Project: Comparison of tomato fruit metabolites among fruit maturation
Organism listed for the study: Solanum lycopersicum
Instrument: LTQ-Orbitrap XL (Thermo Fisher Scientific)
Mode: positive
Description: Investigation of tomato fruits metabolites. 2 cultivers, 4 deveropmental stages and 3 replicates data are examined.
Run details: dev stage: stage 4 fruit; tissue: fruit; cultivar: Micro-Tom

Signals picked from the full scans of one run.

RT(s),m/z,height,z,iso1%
75,422.986,1.3e5,-,-
75,818.413,9.1e4,-,-
75,391.036,6.7e4,-,-
75,411.022,6.7e4,-,-
75,305.087,6.0e4,-,-
75,300.129,5.4e4,-,-
76,386.026,1.2e5,-,-
76,393.043,5.8e4,-,-
76,210.097,5.3e4,-,-
76,492.192,4.6e4,-,-
76,475.166,3.9e4,-,-
77,324.059,3.4e5,-,-
77,372.114,2.6e5,1,13
77,238.092,2.6e5,-,-
77,356.119,1.9e5,-,-
77,339.092,1.8e5,-,-
77,337.077,1.8e5,-,-
77,664.116,1.5e5,-,-
77,711.128,1.5e5,-,-
77,655.154,1.0e5,-,-
77,671.113,9.7e4,-,-
77,198.851,9.2e4,-,-
77,756.082,8.4e4,-,-
77,516.086,6.7e4,-,-
77,578.029,6.3e4,-,-
77,189.123,6.3e4,-,-
77,153.127,5.1e4,-,-
77,577.976,5.1e4,-,-
77,578.043,3.8e4,-,-
79,152.057,3.6e5,-,-
79,133.032,2.8e5,-,-
79,276.108,2.6e5,-,-
79,540.097,2.6e5,-,-
79,139.003,2.6e5,-,-
79,222.097,2.6e5,-,-
79,402.088,2.3e5,1,15
79,556.092,2.0e5,-,-
79,309.088,1.9e5,-,-
79,332.562,1.9e5,-,-
79,482.107,1.7e5,-,-
79,162.022,1.5e5,-,-
79,536.161,1.5e5,-,-
79,307.083,1.4e5,-,-
79,371.113,1.3e5,-,-
79,144.102,1.3e5,-,-
79,172.060,1.2e5,-,-
79,470.144,1.2e5,-,-
79,233.059,1.1e5,-,-
79,152.054,1.1e5,-,-
79,344.134,1.1e5,-,-
79,247.092,8.4e4,-,-
79,123.047,7.3e4,-,-
79,500.118,7.2e4,-,-
79,330.118,6.6e4,-,-
79,148.043,6.3e4,-,-
79,148.032,5.7e4,-,-
79,578.010,4.8e4,-,-
79,160.060,4.4e4,-,-
79,263.087,4.3e4,-,-
79,446.150,4.0e4,-,-
80,170.081,3.0e5,-,-
80,322.077,2.7e5,-,-
80,154.086,2.0e5,-,-
80,206.066,1.6e5,-,-
80,120.066,1.2e5,-,-
80,137.060,8.9e4,-,-
80,192.087,7.6e4,-,-
80,144.066,7.2e4,-,-
80,152.071,6.6e4,-,-
80,151.152,6.3e4,-,-
80,500.048,6.1e4,-,-
80,327.334,5.1e4,-,-
80,786.142,5.1e4,-,-
80,594.115,4.3e4,-,-
80,142.638,4.1e4,-,-
81,599.058,2.3e5,1,19
81,106.069,1.9e5,-,-
81,404.035,1.7e5,2,26
81,631.008,1.7e5,1,32
81,344.091,1.2e5,-,-
81,173.140,9.8e4,-,-
81,210.068,7.6e4,-,-
81,436.985,5.2e4,-,-
81,348.129,4.1e4,-,-
82,615.035,3.0e5,1,19
82,338.075,1.4e5,-,-
82,210.066,1.3e5,-,-
82,212.008,1.2e5,-,-
82,224.095,8.1e4,-,-
82,601.047,7.7e4,-,-
82,393.983,6.6e4,-,-
82,807.062,5.8e4,-,-
82,589.070,5.2e4,-,-
82,230.986,4.4e4,-,-
82,621.053,4.3e4,-,-
82,442.976,4.0e4,-,-
82,107.070,3.8e4,-,-
82,424.102,3.8e4,-,-
84,437.973,3.2e5,-,-
84,437.104,2.1e5,-,-
84,454.130,1.5e5,-,-
84,343.123,1.2e5,-,-
84,683.050,7.3e4,-,-
84,286.092,5.8e4,-,-
84,653.089,5.8e4,-,-
84,430.056,5.5e4,-,-
84,236.999,4.4e4,-,-
85,105.055,3.1e5,-,-
85,267.107,2.4e5,-,-
85,305.063,2.3e5,-,-
85,314.144,1.7e5,-,-
85,423.008,8.9e4,-,-
85,513.054,6.1e4,-,-
85,335.074,5.1e4,-,-
86,195.088,2.6e5,-,-
86,221.092,2.3e5,-,-
86,132.105,2.2e5,-,-
86,225.043,1.6e5,-,-
86,381.079,1.3e5,-,-
86,208.064,1.2e5,-,-
86,315.048,8.7e4,-,-
86,113.023,8.6e4,-,-
86,402.161,7.5e4,-,-
86,131.034,5.7e4,-,-
88,398.202,2.7e5,-,-
88,158.045,1.9e5,-,-
88,287.980,1.8e5,-,-
88,241.155,1.6e5,-,-
88,322.107,1.2e5,-,-
88,307.150,9.9e4,-,-
88,262.998,8.1e4,-,-
88,198.846,6.7e4,-,-
88,200.055,6.3e4,-,-
88,603.072,5.9e4,-,-
88,214.011,5.6e4,-,-
88,428.212,5.2e4,-,-
88,136.508,4.7e4,-,-
88,589.083,4.6e4,-,-
88,587.094,4.0e4,-,-
89,474.218,2.4e5,-,-
89,214.071,1.4e5,-,-
89,232.082,1.1e5,-,-
89,472.112,1.0e5,-,-
89,310.059,6.6e4,-,-
89,363.176,6.3e4,-,-
89,307.102,5.4e4,-,-
89,318.191,4.8e4,-,-
89,220.082,4.8e4,-,-
89,322.150,4.3e4,-,-
89,420.259,4.1e4,-,-
89,366.133,4.0e4,-,-
89,345.166,4.0e4,-,-
90,170.045,2.5e5,-,-
90,192.069,1.8e5,-,-
90,427.017,1.5e5,-,-
90,205.082,1.1e5,-,-
90,631.198,8.3e4,1,30
90,307.186,7.8e4,-,-
90,312.165,7.5e4,-,-
90,524.197,7.5e4,-,-
90,374.108,7.4e4,-,-
90,206.026,6.1e4,-,-
90,302.039,5.7e4,-,-
90,376.233,4.4e4,-,-
90,394.091,4.0e4,-,-
92,319.150,3.5e5,1,16
92,176.092,3.1e5,-,-
92,362.086,2.4e5,1,15
92,136.076,2.0e5,-,-
92,458.166,1.5e5,-,-
92,226.011,1.3e5,-,-
92,369.129,8.3e4,-,-
92,397.056,8.1e4,-,-
92,139.050,6.6e4,-,-
92,342.139,6.1e4,-,-
92,456.207,4.6e4,-,-
92,305.171,3.9e4,-,-
92,426.963,3.8e4,-,-
93,704.225,9.1e4,1,34
94,206.102,3.4e5,1,9
94,425.213,7.0e4,-,-
94,332.074,5.4e4,-,-
94,426.009,5.4e4,-,-
94,455.152,5.2e4,-,-
94,818.293,4.4e4,-,-
94,442.228,4.3e4,-,-
94,475.221,4.0e4,-,-
95,268.097,3.3e5,-,-
95,132.105,2.7e5,-,-
95,276.108,2.5e5,1,11
95,268.095,2.1e5,-,-
95,328.125,2.1e5,1,16
95,268.090,1.0e5,-,-
95,327.331,6.7e4,-,-
95,166.072,6.3e4,-,-
95,268.129,5.9e4,-,-
95,268.127,5.8e4,-,-
95,431.202,5.7e4,-,-
95,268.138,4.5e4,-,-
95,412.218,4.5e4,-,-
